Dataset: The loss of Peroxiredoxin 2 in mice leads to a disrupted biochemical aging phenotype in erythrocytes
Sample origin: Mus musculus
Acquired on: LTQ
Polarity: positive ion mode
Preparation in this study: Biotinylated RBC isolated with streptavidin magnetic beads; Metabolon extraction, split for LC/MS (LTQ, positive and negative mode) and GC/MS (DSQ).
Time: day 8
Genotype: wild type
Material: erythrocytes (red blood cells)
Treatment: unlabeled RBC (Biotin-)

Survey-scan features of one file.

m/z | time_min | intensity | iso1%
146.2 | 0.53 | 1.2e6 | -
105.0 | 0.53 | 1.6e5 | 15
136.9 | 0.53 | 1.2e5 | -
150.9 | 0.54 | 2.7e5 | -
119.0 | 0.56 | 1.1e5 | -
147.2 | 0.57 | 3.4e5 | 10
133.0 | 0.57 | 1.2e5 | -
190.4 | 0.61 | 1.2e5 | -
734.6 | 0.62 | 1.0e5 | -
666.6 | 0.63 | 1.2e5 | 20
766.5 | 0.63 | 1.0e5 | 37
818.5 | 0.63 | 8.6e4 | 37
326.8 | 0.63 | 3.9e5 | 9
462.7 | 0.63 | 3.3e5 | 8
614.6 | 0.63 | 2.1e5 | 20
478.7 | 0.63 | 2.1e5 | 10
530.7 | 0.63 | 2.0e5 | -
546.6 | 0.63 | 1.9e5 | 15
378.7 | 0.63 | 1.9e5 | 8
598.6 | 0.63 | 1.9e5 | 13
410.7 | 0.63 | 1.8e5 | 11
682.6 | 0.63 | 1.8e5 | 22
514.7 | 0.63 | 1.5e5 | 12
750.5 | 0.63 | 1.3e5 | -
834.5 | 0.63 | 1.1e5 | 25
562.6 | 0.63 | 1.1e5 | 22
582.7 | 0.63 | 1.1e5 | 13
494.6 | 0.63 | 1.0e5 | 23
714.5 | 0.63 | 9.7e4 | -
107.0 | 0.64 | 1.1e6 | -
190.9 | 0.64 | 7.0e5 | 3
242.9 | 0.64 | 5.0e5 | 5
123.0 | 0.64 | 4.0e5 | -
310.8 | 0.64 | 3.9e5 | 7
227.0 | 0.64 | 3.9e5 | 7
258.9 | 0.64 | 3.6e5 | 5
168.9 | 0.64 | 3.0e5 | -
152.9 | 0.64 | 2.8e5 | -
342.7 | 0.64 | 2.0e5 | 7
294.8 | 0.64 | 1.8e5 | -
446.8 | 0.64 | 1.8e5 | 12
274.9 | 0.64 | 1.5e5 | -
698.6 | 0.64 | 1.4e5 | 24
207.1 | 0.64 | 1.1e5 | 22
417.4 | 0.64 | 1.1e5 | 40
109.0 | 0.64 | 1.0e5 | -
125.0 | 0.64 | 8.5e4 | -
189.2 | 0.65 | 2.4e6 | -
175.0 | 0.65 | 6.7e5 | 6
159.0 | 0.65 | 4.7e5 | -
211.2 | 0.65 | 1.3e5 | -
536.7 | 0.65 | 9.4e4 | -
236.2 | 0.65 | 1.0e5 | 15
232.9 | 0.65 | 9.2e4 | -
165.0 | 0.65 | 8.8e4 | -
316.8 | 0.65 | 8.6e4 | 20
104.1 | 0.66 | 3.6e6 | 7
134.1 | 0.66 | 1.5e5 | -
126.1 | 0.66 | 9.3e4 | -
147.1 | 0.67 | 8.1e5 | -
99.2 | 0.67 | 1.0e5 | -
131.0 | 0.67 | 1.0e5 | -
117.0 | 0.67 | 9.3e4 | -
210.1 | 0.68 | 3.8e5 | -
226.1 | 0.68 | 1.8e5 | -
397.0 | 0.68 | 1.4e5 | 14
120.1 | 0.68 | 9.7e4 | -
162.1 | 0.68 | 2.2e6 | 10
286.0 | 0.68 | 1.3e6 | 9
148.1 | 0.68 | 3.6e5 | 12
205.1 | 0.68 | 3.1e5 | 12
285.1 | 0.68 | 2.5e5 | -
188.0 | 0.68 | 1.2e5 | -
170.1 | 0.69 | 7.9e5 | 11
357.0 | 0.69 | 4.2e5 | 19
201.9 | 0.69 | 3.0e5 | -
152.1 | 0.69 | 2.8e5 | -
339.1 | 0.69 | 2.0e5 | 22
374.9 | 0.69 | 1.7e5 | 19
472.7 | 0.69 | 1.4e5 | 14
201.2 | 0.69 | 9.0e4 | -
118.1 | 0.70 | 2.4e6 | 7
356.2 | 0.70 | 1.5e5 | -
374.1 | 0.70 | 1.4e5 | -
176.2 | 0.70 | 1.3e5 | 17
220.0 | 0.70 | 1.1e5 | 19
146.1 | 0.72 | 1.3e6 | -
132.1 | 0.74 | 3.5e5 | -
116.1 | 0.76 | 6.5e5 | -
230.1 | 0.79 | 1.9e6 | 11
457.1 | 0.79 | 2.2e5 | 26
459.1 | 0.79 | 2.0e5 | 29
160.1 | 0.90 | 1.9e6 | 8
118.1 | 1.02 | 2.2e5 | -
605.8 | 1.03 | 8.8e4 | -
204.1 | 1.06 | 9.1e6 | 9
170.1 | 1.09 | 1.0e7 | 8
348.1 | 1.10 | 7.8e5 | 14
153.1 | 1.13 | 3.2e7 | 7
304.7 | 1.13 | 6.8e5 | -
